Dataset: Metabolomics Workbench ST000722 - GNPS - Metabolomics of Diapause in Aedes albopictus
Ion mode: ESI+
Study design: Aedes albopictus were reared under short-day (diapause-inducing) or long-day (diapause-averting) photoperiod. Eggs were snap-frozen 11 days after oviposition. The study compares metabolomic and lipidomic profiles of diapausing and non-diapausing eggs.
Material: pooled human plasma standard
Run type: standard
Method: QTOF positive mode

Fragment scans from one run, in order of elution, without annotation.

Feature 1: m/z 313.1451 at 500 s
{"mz_values": [71.084,91.055,149.023,205.085,255.188,281.252,296.206,313.147],
 "intensity_values": [2,80,100,18,3,3,3,53]}

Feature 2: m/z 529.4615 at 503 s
{"mz_values": [57.073,59.066,147.043,165.053,203.105,203.121,221.117,221.139,259.170,259.190,277.181,469.300,473.403,529.461],
 "intensity_values": [1,1,6,18,5,3,20,1,19,3,8,3,15,100]}

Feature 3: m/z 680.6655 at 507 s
{"mz_values": [59.062,369.349,381.298,383.315,439.203,463.379,491.409,495.267,519.444,551.329,603.542,607.389,663.455,680.663],
 "intensity_values": [11,2,13,14,5,9,4,18,6,23,4,36,100,81]}

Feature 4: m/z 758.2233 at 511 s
{"mz_values": [147.065,184.073,207.032,221.084,281.051,295.103,326.966,341.018,355.070,415.036,429.089,503.108,741.196,758.222],
 "intensity_values": [2,6,2,4,18,1,2,9,6,6,11,16,1,100]}

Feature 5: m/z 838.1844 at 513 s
{"mz_values": [654.616,655.617,778.609,779.611,836.011,838.184],
 "intensity_values": [74,38,100,79,2,12]}

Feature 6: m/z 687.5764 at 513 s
{"mz_values": [147.116,149.023,149.132,161.131,189.165,243.208,280.162,319.225,369.353,391.283,392.277,392.311,669.559,687.573],
 "intensity_values": [4,3,3,3,2,3,3,15,60,5,4,2,2,100]}

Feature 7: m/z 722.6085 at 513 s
{"mz_values": [161.134,282.280,301.217,319.225,369.352,687.570,704.601,705.499,722.603],
 "intensity_values": [3,4,3,8,100,11,2,2,63]}

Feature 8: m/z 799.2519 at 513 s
{"mz_values": [59.063,149.021,184.073,261.225,392.289,597.492,740.559,758.578,759.573,760.595,781.603,782.579,797.126,799.248],
 "intensity_values": [7,1,22,1,8,2,4,1,3,1,1,1,2,100]}

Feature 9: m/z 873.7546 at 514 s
{"mz_values": [184.073,815.701,873.747],
 "intensity_values": [13,100,25]}

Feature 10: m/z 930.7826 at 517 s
{"mz_values": [491.378,493.387,531.404,533.423,601.521,603.537,613.481,615.500,639.502,771.613,795.644,877.724,895.736,930.774],
 "intensity_values": [2,2,2,2,12,2,14,10,2,8,3,8,28,100]}

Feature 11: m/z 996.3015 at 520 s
{"mz_values": [281.053,341.023,355.070,371.102,429.082,445.120,519.140,837.665,838.680,878.696,935.654,936.599,936.649,996.306],
 "intensity_values": [3,5,13,21,5,10,4,4,5,6,3,3,11,100]}

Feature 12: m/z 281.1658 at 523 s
{"mz_values": [65.039,121.027,122.032,149.022,150.026,151.028,205.089,206.087,207.092,281.165],
 "intensity_values": [3,4,3,47,74,100,6,3,22,26]}

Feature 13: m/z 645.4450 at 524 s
{"mz_values": [147.119,264.266,275.199,277.212,277.224,345.157,369.353,423.309,437.327,439.272,489.427,589.399,627.555,645.436],
 "intensity_values": [1,2,1,2,2,2,20,1,2,1,1,1,1,100]}

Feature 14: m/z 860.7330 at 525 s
{"mz_values": [259.206,543.444,545.461,547.468,549.482,571.479,597.489,802.662,807.697,825.694,860.724],
 "intensity_values": [3,3,3,5,7,3,8,4,7,100,55]}

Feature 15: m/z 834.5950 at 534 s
{"mz_values": [184.072,281.051,355.071,356.074,357.069,505.103,521.459,535.439,537.448,547.471,561.451,589.480,617.514,834.596],
 "intensity_values": [7,9,23,16,18,7,13,7,11,7,11,11,8,100]}

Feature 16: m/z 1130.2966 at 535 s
{"mz_values": [223.062,267.000,281.051,297.082,341.018,355.070,371.102,415.036,429.089,445.120,503.107,519.136,593.162,1130.298],
 "intensity_values": [1,1,3,1,4,12,18,1,8,13,2,3,1,100]}

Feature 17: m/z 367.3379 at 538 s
{"mz_values": [88.113,89.116,145.101,159.115,322.310,367.336],
 "intensity_values": [100,31,3,3,5,48]}

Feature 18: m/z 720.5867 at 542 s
{"mz_values": [147.118,184.075,243.209,317.210,335.220,369.351,423.384,579.530,685.557,685.605,686.638,703.569,703.620,720.590],
 "intensity_values": [3,5,3,4,8,93,2,7,5,11,3,9,3,100]}

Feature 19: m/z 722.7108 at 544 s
{"mz_values": [59.062,369.354,423.351,425.363,437.364,449.362,463.377,477.401,547.476,561.484,575.505,704.686,705.489,722.713],
 "intensity_values": [14,9,9,40,5,20,13,6,5,14,19,6,7,100]}

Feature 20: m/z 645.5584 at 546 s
{"mz_values": [161.132,259.245,273.254,277.221,287.275,367.336,369.353,645.556],
 "intensity_values": [4,3,3,9,2,15,100,78]}

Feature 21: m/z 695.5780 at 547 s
{"mz_values": [135.116,147.117,161.132,175.150,243.207,327.238,367.335,369.351,370.356,407.298,580.534,660.602,677.658,695.577],
 "intensity_values": [1,2,2,2,1,4,2,42,3,1,24,1,1,100]}

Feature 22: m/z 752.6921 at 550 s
{"mz_values": [59.063,88.112,89.117,184.080,361.271,369.347,392.297,523.467,569.507,611.526,646.611,665.655,717.703,735.523],
 "intensity_values": [32,100,13,5,9,10,11,13,5,11,6,9,6,8]}

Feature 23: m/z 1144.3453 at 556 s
{"mz_values": [281.048,341.017,355.069,371.098,429.089,445.121,503.091,503.119,519.144,577.517,599.507,855.726,889.228,1144.350],
 "intensity_values": [4,2,9,14,6,10,1,1,2,1,1,1,1,100]}

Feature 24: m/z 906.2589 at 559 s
{"mz_values": [184.073,207.031,221.083,281.051,295.103,341.018,355.071,415.036,429.089,503.106,578.521,632.498,889.237,906.259],
 "intensity_values": [2,1,4,4,1,5,13,1,19,2,1,1,2,100]}

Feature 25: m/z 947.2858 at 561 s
{"mz_values": [59.063,944.747,947.286],
 "intensity_values": [3,1,100]}

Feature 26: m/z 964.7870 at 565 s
{"mz_values": [309.225,601.522,603.533,619.467,625.523,627.532,645.482,647.504,685.554,686.436,686.556,929.761,947.769,964.778],
 "intensity_values": [2,5,26,2,1,3,2,4,18,2,49,34,6,100]}

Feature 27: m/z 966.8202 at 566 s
{"mz_values": [311.235,577.520,601.519,603.534,604.536,605.542,629.550,647.496,649.520,651.537,675.529,687.561,688.565,931.773],
 "intensity_values": [3,4,3,19,5,4,4,5,15,6,3,4,5,100]}

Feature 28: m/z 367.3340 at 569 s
{"mz_values": [88.113,89.116,159.116,322.309,367.335],
 "intensity_values": [100,33,2,4,35]}

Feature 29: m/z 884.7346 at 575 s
{"mz_values": [184.071,313.277,549.482,573.481,575.503,577.526,599.501,600.504,601.522,606.547,611.466,625.523,849.687,867.705],
 "intensity_values": [6,7,7,69,100,14,16,14,16,10,8,7,9,36]}

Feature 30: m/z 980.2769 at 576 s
{"mz_values": [147.066,207.032,221.084,267.000,281.052,295.103,341.018,355.071,369.123,415.037,429.090,503.108,963.250,980.278],
 "intensity_values": [1,1,4,1,10,2,5,10,1,3,15,13,3,100]}
